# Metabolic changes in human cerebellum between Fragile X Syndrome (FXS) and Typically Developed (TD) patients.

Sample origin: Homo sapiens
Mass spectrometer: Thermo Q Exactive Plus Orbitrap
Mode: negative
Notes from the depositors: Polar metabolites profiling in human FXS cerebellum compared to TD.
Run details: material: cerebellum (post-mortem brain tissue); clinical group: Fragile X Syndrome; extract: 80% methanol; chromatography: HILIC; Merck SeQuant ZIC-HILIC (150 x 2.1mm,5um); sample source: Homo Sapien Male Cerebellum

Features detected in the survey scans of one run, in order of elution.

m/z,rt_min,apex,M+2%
131.035,1.70,2.2e5,-
89.023,1.70,2.1e5,-
136.051,1.70,2.0e5,-
130.040,1.70,1.9e5,-
82.040,1.70,1.9e5,-
105.045,1.70,1.8e5,-
163.062,1.70,1.8e5,-
157.051,1.70,1.8e5,-
171.067,1.70,1.8e5,-
150.066,1.70,1.7e5,-
123.055,1.70,1.6e5,-
159.067,1.70,1.6e5,-
186.078,1.70,1.6e5,-
99.019,1.70,1.5e5,-
124.051,1.70,1.5e5,-
175.062,1.70,1.4e5,-
107.024,1.70,1.4e5,-
122.035,1.70,1.4e5,-
147.067,1.70,1.4e5,-
133.051,1.70,1.4e5,-
118.040,1.70,1.2e5,-
111.055,1.70,1.2e5,-
162.066,1.70,1.2e5,-
86.023,1.70,1.2e5,-
110.035,1.70,1.1e5,-
108.019,1.70,1.1e5,-
95.024,1.70,1.1e5,-
198.078,1.70,1.1e5,-
81.044,1.70,1.1e5,-
177.077,1.70,1.0e5,-
87.044,1.70,1.0e5,-
114.018,1.70,1.0e5,-
173.082,1.70,9.8e4,-
121.040,1.70,9.5e4,-
149.046,1.70,9.2e4,-
125.035,1.70,9.2e4,-
137.035,1.70,9.1e4,-
93.008,1.70,8.6e4,-
134.071,1.70,8.4e4,-
146.071,1.70,8.3e4,-
187.062,1.70,7.8e4,-
202.073,1.70,7.1e4,-
152.046,1.70,6.8e4,-
100.039,1.70,6.6e4,-
113.034,1.70,6.3e4,-
173.046,1.70,6.3e4,-
111.019,1.70,6.3e4,-
108.055,1.70,6.3e4,-
161.082,1.70,6.0e4,-
161.046,1.70,5.9e4,-
135.067,1.70,5.9e4,-
146.035,1.70,5.7e4,-
166.061,1.70,5.4e4,-
225.089,1.70,5.2e4,-
151.050,1.70,4.6e4,-
228.089,1.70,4.2e4,-
127.050,1.70,4.0e4,-
133.040,1.70,3.9e4,-
116.034,1.70,3.4e4,-
135.055,1.70,3.3e4,-
243.100,1.70,2.7e4,-
239.105,1.70,2.5e4,-
230.104,1.70,2.5e4,-
224.094,1.70,2.4e4,-
241.084,1.70,2.2e4,-
252.100,1.70,2.2e4,-
100.003,1.70,2.2e4,-
134.035,1.72,2.0e5,-
138.066,1.72,1.5e5,-
121.051,1.72,1.3e5,-
189.077,1.72,7.8e4,-
97.039,1.72,7.6e4,-
115.050,1.72,4.2e4,-
123.019,1.72,4.2e4,-
133.059,1.72,3.2e4,-
139.050,1.72,3.1e4,-
72.008,1.72,2.6e4,-
122.024,1.72,2.5e4,-
134.894,1.75,2.2e5,-
240.871,1.75,3.0e4,-
137.923,1.77,2.2e4,-
133.991,1.80,2.1e5,-
147.027,1.80,2.5e4,-
130.050,1.80,2.5e4,-
164.895,1.82,2.8e4,-
919.641,1.82,2.6e4,-
89.023,1.85,2.0e5,-
888.626,1.85,1.4e5,25
806.548,1.85,1.1e5,15
907.639,1.85,7.1e4,-
493.336,1.85,5.2e4,-
902.642,1.85,3.2e4,-
479.320,1.85,3.0e4,-
747.520,1.85,2.9e4,-
216.853,1.87,1.9e5,-
485.283,1.87,1.1e5,5
822.543,1.87,5.7e4,-
932.652,1.87,4.5e4,-
217.854,1.87,4.1e4,-
143.034,1.87,2.8e4,-
392.761,1.87,7.3e4,-
411.094,1.87,5.4e4,-
353.200,1.87,2.3e4,-
906.635,1.89,1.4e5,-
760.515,1.89,1.1e5,-
892.620,1.89,9.8e4,-
857.520,1.89,8.4e4,30
810.527,1.89,7.4e4,-
313.175,1.89,6.8e4,-
878.605,1.89,6.8e4,-
309.174,1.89,5.0e4,-
883.536,1.89,5.0e4,-
425.110,1.89,4.9e4,-
918.636,1.89,4.6e4,-
314.168,1.89,4.1e4,-
863.567,1.89,3.7e4,-
812.546,1.89,3.2e4,-
833.520,1.89,2.9e4,-
861.551,1.89,2.8e4,-
397.078,1.89,2.8e4,-
439.126,1.89,2.7e4,-
908.642,1.89,2.5e4,-
920.650,1.89,2.3e4,-
313.079,1.90,4.4e4,-
279.164,1.90,4.1e4,-
233.917,1.90,3.8e4,-
393.769,1.92,1.6e5,-
809.520,1.92,8.5e4,-
416.761,1.92,5.9e4,-
379.753,1.92,4.6e4,-
323.169,1.92,4.5e4,-
816.578,1.92,4.2e4,-
814.562,1.92,3.7e4,-
295.137,1.92,3.6e4,-
283.138,1.92,3.6e4,-
909.550,1.92,3.1e4,-
136.891,1.94,1.3e5,-
309.153,1.94,5.1e4,-
555.273,1.94,3.9e4,-
223.028,1.94,3.3e4,-
531.273,1.94,3.3e4,-
166.914,1.94,2.5e4,-
240.979,1.95,1.4e5,-
269.131,1.95,3.5e4,-
483.273,1.95,3.0e4,-
297.244,1.97,5.9e4,-
509.289,1.97,5.6e4,-
407.784,1.97,2.5e4,-
82.953,1.97,2.3e4,-
257.240,1.97,8.0e4,-
252.074,1.97,2.5e4,-
121.028,1.99,1.9e5,-
248.080,1.99,1.9e5,-
437.241,1.99,8.8e4,-
220.147,1.99,4.1e4,-
225.186,1.99,3.4e4,-
507.273,1.99,3.1e4,-
96.055,1.99,2.8e4,-
161.082,1.99,2.7e4,-
299.259,1.99,2.6e4,-
436.245,1.99,2.5e4,-
164.895,1.99,2.4e4,-
195.905,1.99,2.4e4,-
153.991,1.99,2.4e4,-
284.223,1.99,2.2e4,-
236.096,2.00,2.1e5,-
239.060,2.00,9.3e4,-
561.380,2.00,6.8e4,-
492.181,2.00,3.4e4,-
294.179,2.00,3.2e4,-
213.186,2.02,1.6e5,-
241.072,2.02,4.6e4,-
241.181,2.02,4.5e4,-
200.173,2.02,4.3e4,-
220.178,2.02,3.8e4,-
198.078,2.02,3.7e4,-
271.228,2.02,2.3e4,-
89.023,2.04,2.0e5,-
131.035,2.04,1.0e5,-
147.067,2.04,6.1e4,-
169.123,2.04,3.6e4,-
93.008,2.04,3.2e4,-
213.089,2.04,3.1e4,-
249.150,2.04,3.0e4,-
216.089,2.04,2.4e4,-
269.140,2.04,9.3e4,-
243.196,2.04,2.5e4,-
87.044,2.06,1.3e5,-
483.319,2.06,4.2e4,-
143.034,2.06,3.5e4,-
211.134,2.06,3.5e4,-
183.138,2.06,3.2e4,-
97.028,2.06,3.0e4,-
201.906,2.06,2.9e4,-
169.086,2.06,2.5e4,-
643.290,2.06,2.5e4,-
256.101,2.07,2.3e4,-
522.284,2.09,1.5e5,-
236.078,2.09,5.7e4,-
172.142,2.09,3.1e4,-
544.269,2.09,2.3e4,-
464.315,2.09,1.1e5,-
253.145,2.09,9.5e4,-
261.646,2.09,2.7e4,-
619.290,2.11,1.3e5,12
209.154,2.11,3.2e4,-
138.909,2.11,2.8e4,-
597.306,2.12,5.5e4,-
478.295,2.12,3.8e4,-
146.965,2.14,2.1e5,-
121.028,2.14,1.9e5,-
571.290,2.14,1.6e5,9
480.310,2.14,1.4e5,-
220.101,2.14,5.6e4,-
690.906,2.14,5.1e4,-
183.102,2.14,3.2e4,-
213.149,2.14,3.1e4,-
243.899,2.14,3.1e4,-
187.133,2.14,2.8e4,-
107.049,2.14,2.8e4,-
699.247,2.14,2.5e4,-
204.913,2.14,2.2e4,-
165.040,2.16,1.8e5,-
149.096,2.16,8.7e4,-
582.342,2.17,4.0e4,-
118.040,2.19,1.1e5,-
436.284,2.19,7.6e4,-
452.279,2.19,7.3e4,-
584.358,2.19,3.9e4,-
202.090,2.19,3.8e4,-
259.112,2.21,3.9e4,-
221.082,2.21,2.4e4,-
409.237,2.22,5.2e4,-
134.035,2.24,2.2e5,-
130.040,2.24,2.2e5,-
120.056,2.24,2.1e5,-
148.051,2.24,2.0e5,-
157.051,2.24,2.0e5,-
105.045,2.24,1.8e5,-
163.062,2.24,1.7e5,-
159.067,2.24,1.6e5,-
175.062,2.24,1.3e5,-
162.066,2.24,1.1e5,-
198.078,2.24,1.1e5,-
177.077,2.24,1.0e5,-
146.071,2.24,9.4e4,-
144.056,2.24,8.6e4,-
225.089,2.24,8.3e4,-
187.062,2.24,7.4e4,-
201.077,2.24,6.4e4,-
183.067,2.24,5.9e4,-
214.072,2.24,5.2e4,-
242.105,2.24,4.3e4,-
228.089,2.24,4.1e4,-
230.105,2.24,4.0e4,-
239.105,2.24,3.9e4,-
775.953,2.24,3.8e4,-
255.100,2.24,3.8e4,-
243.100,2.24,3.8e4,-
155.035,2.24,3.7e4,-
173.118,2.24,3.6e4,-
224.094,2.24,3.5e4,-
223.073,2.24,3.4e4,-
241.085,2.24,3.0e4,-
213.143,2.24,2.6e4,-
232.084,2.24,2.4e4,-
253.084,2.24,2.4e4,-
251.105,2.24,2.4e4,-
257.116,2.24,2.3e4,-
229.084,2.24,2.3e4,-
226.073,2.24,2.3e4,-
121.051,2.26,1.3e5,-
311.140,2.26,2.7e4,-
352.113,2.26,2.6e4,-
437.171,2.26,2.5e4,-
92.024,2.28,2.2e5,-
82.029,2.28,2.0e5,-
136.051,2.28,1.7e5,-
82.040,2.28,1.7e5,-
157.051,2.28,1.5e5,-
122.035,2.28,1.4e5,-
99.019,2.28,1.3e5,-
107.024,2.28,1.2e5,-
124.051,2.28,1.2e5,-
138.066,2.28,1.1e5,-
110.035,2.28,9.3e4,-
125.035,2.28,8.6e4,-
97.039,2.28,7.2e4,-
108.019,2.28,6.5e4,-
161.082,2.28,6.4e4,-
161.046,2.28,6.0e4,-
127.050,2.28,4.2e4,-
776.456,2.28,3.9e4,-
81.658,2.28,3.3e4,-
112.039,2.28,2.4e4,-
303.139,2.29,6.4e4,-
374.176,2.29,2.5e4,-
748.930,2.31,1.2e5,-
366.134,2.31,5.0e4,-
720.899,2.31,3.6e4,-
733.906,2.31,3.2e4,-
128.034,2.31,2.9e4,-
377.081,2.31,2.6e4,-
225.007,2.31,2.5e4,-
489.606,2.31,2.3e4,-
159.102,2.33,7.6e4,-
172.142,2.33,3.3e4,-
423.156,2.33,2.7e4,-
372.214,2.33,2.3e4,-
360.160,2.34,2.8e4,-
175.097,2.36,5.5e4,-
343.097,2.36,4.2e4,-
384.091,2.36,2.2e4,-
158.892,2.36,2.2e4,-
295.112,2.36,4.4e4,-
321.095,2.36,4.0e4,-
417.156,2.36,3.2e4,-
368.108,2.36,2.6e4,-
850.470,2.38,1.5e5,-
785.949,2.38,1.4e5,-
938.486,2.38,9.6e4,-
207.012,2.38,9.4e4,-
228.160,2.38,5.4e4,-
385.052,2.38,5.1e4,-
743.921,2.38,4.6e4,-
145.086,2.38,3.7e4,-
185.027,2.38,2.7e4,-
344.219,2.38,2.6e4,-
363.066,2.38,2.4e4,-
390.059,2.38,2.3e4,-
348.122,2.39,2.8e4,-
329.081,2.39,2.7e4,-
314.209,2.39,2.5e4,-
112.984,2.41,1.7e5,-
916.474,2.41,1.6e5,-
952.501,2.41,1.1e5,-
300.193,2.41,1.1e5,-
129.055,2.41,9.7e4,-
930.488,2.41,8.7e4,-
316.167,2.41,8.2e4,-
182.045,2.41,7.5e4,-
136.068,2.41,3.2e4,-
299.089,2.41,3.0e4,-
334.178,2.41,2.7e4,-
183.102,2.41,2.4e4,-
300.182,2.41,2.3e4,-
330.204,2.41,9.6e4,-
611.318,2.41,6.6e4,-
286.178,2.41,5.4e4,-
275.106,2.41,4.8e4,-
371.230,2.41,3.7e4,-
620.661,2.41,3.2e4,-
273.146,2.41,3.1e4,-
364.188,2.41,3.1e4,-
615.039,2.41,2.8e4,-
631.797,2.41,2.6e4,-
401.241,2.41,2.6e4,-
326.208,2.41,2.3e4,-
714.354,2.43,2.0e5,-
586.639,2.43,1.5e5,-
103.502,2.43,1.4e5,-
102.056,2.43,1.4e5,-
103.557,2.43,1.3e5,-
880.462,2.43,1.3e5,-
78.744,2.43,9.4e4,-
101.943,2.43,8.3e4,-
78.707,2.43,8.1e4,-
727.038,2.43,8.1e4,-
101.998,2.43,7.8e4,-
614.789,2.43,7.2e4,-
254.698,2.43,6.8e4,-
845.460,2.43,6.7e4,-
621.546,2.43,5.9e4,-
903.465,2.43,5.7e4,-
79.782,2.43,5.7e4,-
621.295,2.43,5.3e4,-
551.219,2.43,5.0e4,-
614.287,2.43,4.9e4,-
955.018,2.43,4.5e4,-
357.215,2.43,4.4e4,-
140.071,2.43,4.2e4,-
96.968,2.43,3.9e4,-
103.500,2.43,3.8e4,-
327.135,2.43,3.6e4,-
103.555,2.43,3.4e4,-
267.081,2.43,3.2e4,-
290.089,2.43,3.2e4,-
928.975,2.43,3.0e4,-
103.669,2.43,2.9e4,-
309.102,2.43,2.6e4,-
387.225,2.43,2.5e4,-
391.199,2.43,2.3e4,-
336.019,2.43,2.2e4,-
614.538,2.44,7.8e4,-
227.140,2.44,7.5e4,-
624.790,2.44,2.4e4,-
945.511,2.46,1.2e5,-
924.488,2.46,6.5e4,-
316.188,2.46,3.3e4,-
215.959,2.46,2.7e4,-
